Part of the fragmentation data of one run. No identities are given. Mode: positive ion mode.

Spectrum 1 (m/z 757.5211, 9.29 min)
mass/charge  Abundance
757.5201  100
184.0699  1
402.7421  1

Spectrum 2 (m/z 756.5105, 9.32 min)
mass/charge  Abundance
756.5118  100
184.0719  6

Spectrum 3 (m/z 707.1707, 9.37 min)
mass/charge  Abundance
707.1697  100
357.0700  3
223.0626  2
283.0488  2
355.0690  2
356.0697  2
343.0153  1
225.0602  1
282.0495  1
431.0857  1
267.9985  1
372.0998  1
373.0990  1
365.1342  1
371.1021  1
149.0438  1
281.0516  1
242.8509  1
207.0329  1
267.0006  1
360.0300  1
224.0668  1

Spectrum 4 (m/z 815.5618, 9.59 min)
mass/charge  Abundance
815.5623  100
190.8996  7
365.1375  4

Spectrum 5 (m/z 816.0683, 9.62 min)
mass/charge  Abundance
816.0662  100
814.5587  6
190.8988  1
342.7765  1
129.9860  1

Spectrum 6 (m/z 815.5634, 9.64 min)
mass/charge  Abundance
815.5616  100
621.4202  1
342.7702  1
184.0731  1

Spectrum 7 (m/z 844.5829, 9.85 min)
mass/charge  Abundance
844.5819  100
783.2013  2
841.9036  2
337.1079  1

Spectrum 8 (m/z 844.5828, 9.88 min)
mass/charge  Abundance
844.5835  100
337.1036  2
843.0641  1
842.5588  1
842.2512  1

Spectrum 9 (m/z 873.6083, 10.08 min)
mass/charge  Abundance
873.6048  100
190.9009  4

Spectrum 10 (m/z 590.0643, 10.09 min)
mass/charge  Abundance
590.0676  100
117.9597  7
177.1258  6
203.0898  5

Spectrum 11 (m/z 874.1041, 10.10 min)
mass/charge  Abundance
874.1064  100
872.5975  6
190.9014  3
337.1023  2
157.1204  1

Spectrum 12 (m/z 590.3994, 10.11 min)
mass/charge  Abundance
590.3993  100
177.1256  13
355.0688  7
142.9361  6
185.1132  5
365.1435  5

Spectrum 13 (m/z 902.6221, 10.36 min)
mass/charge  Abundance
902.6266  100
901.6202  7
902.1226  5

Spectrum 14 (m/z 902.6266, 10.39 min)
mass/charge  Abundance
902.6265  100
157.1073  2

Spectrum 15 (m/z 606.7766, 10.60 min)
mass/charge  Abundance
117.0891  100
115.9646  64
175.1324  59
117.9571  44

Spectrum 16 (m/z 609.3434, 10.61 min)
mass/charge  Abundance
609.3414  100
607.3273  36
117.0884  16
355.0682  11
87.0436  10
157.1205  8
356.0685  6
225.0449  6
117.9614  5
119.9515  5

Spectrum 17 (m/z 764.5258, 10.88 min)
mass/charge  Abundance
764.5259  100
190.8988  5
117.9602  5
267.0061  5

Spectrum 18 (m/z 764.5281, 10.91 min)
mass/charge  Abundance
764.5221  100
117.0898  5

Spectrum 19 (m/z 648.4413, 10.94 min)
mass/charge  Abundance
648.4412  100
337.1074  5
115.9618  1
119.9525  1
447.2920  1
117.0920  1

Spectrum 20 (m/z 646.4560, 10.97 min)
mass/charge  Abundance
337.1055  100
643.4548  91
174.0695  57

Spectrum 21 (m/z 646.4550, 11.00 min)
mass/charge  Abundance
337.1038  100
117.9563  78
115.9626  44

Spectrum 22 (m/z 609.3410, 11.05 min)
mass/charge  Abundance
609.3418  100
607.3241  41
355.0650  5

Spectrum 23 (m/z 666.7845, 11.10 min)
mass/charge  Abundance
666.7831  100
337.1011  17
119.9503  14

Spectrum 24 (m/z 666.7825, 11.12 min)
mass/charge  Abundance
666.7851  100
667.1178  77
666.8483  18

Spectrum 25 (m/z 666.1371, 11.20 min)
mass/charge  Abundance
117.0892  100
117.9578  64
496.8372  54
380.7513  53
663.4798  53
574.8871  46

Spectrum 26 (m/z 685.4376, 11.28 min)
mass/charge  Abundance
685.4380  100
667.7858  1
667.4580  1

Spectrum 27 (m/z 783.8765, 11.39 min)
mass/charge  Abundance
783.8730  100
781.1829  9
782.1880  8
226.9509  7
216.9183  4
175.0321  4

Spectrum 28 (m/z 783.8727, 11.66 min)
mass/charge  Abundance
783.8741  100
226.9541  6
781.1916  4
216.9225  3
782.1973  3
265.9562  3
526.3571  2

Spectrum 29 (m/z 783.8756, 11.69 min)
mass/charge  Abundance
783.8737  100
226.9480  7
781.1920  6
158.9593  5
90.9750  3
782.1953  2
243.9439  2

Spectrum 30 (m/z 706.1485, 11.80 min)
mass/charge  Abundance
706.1503  100
226.9520  7
90.9759  6
158.9631  4
687.4662  4
687.1381  3
132.9832  3
365.1326  3
265.9588  3
216.9204  2
129.9865  2
358.0677  2
356.0667  2
686.8017  2

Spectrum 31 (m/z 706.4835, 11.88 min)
mass/charge  Abundance
706.4847  100
226.9503  4
158.9617  2
129.9868  2
216.9197  1
365.1387  1
357.0706  1
687.1241  1
700.9120  1

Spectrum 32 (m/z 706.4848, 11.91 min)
mass/charge  Abundance
706.4836  100
226.9521  2
265.9614  1
158.9642  1
90.9761  1
365.1326  1
129.9870  1
135.0013  1
703.0138  1

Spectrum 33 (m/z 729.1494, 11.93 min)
mass/charge  Abundance
706.4800  100
706.1501  63
706.8182  34
707.1503  29
129.9844  13
226.9514  10
685.4278  9
216.9224  8
158.9641  8
175.0311  5

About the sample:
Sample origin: Homo sapiens
Mass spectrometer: maXis
Study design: Pregnant participants took a probiotic supplement intended to promote a vaginal microbiome associated with lower risk of spontaneous preterm birth. Vaginal swabs, rectal swabs and urine were collected before and after supplementation and profiled by untargeted LC-MS/MS.
Sample: treatment: before probiotic supplement; clinical group: pregnant; material: vaginal swab; method: C18 RP-UHPLC, positive, Bruker maXis Impact
Dataset: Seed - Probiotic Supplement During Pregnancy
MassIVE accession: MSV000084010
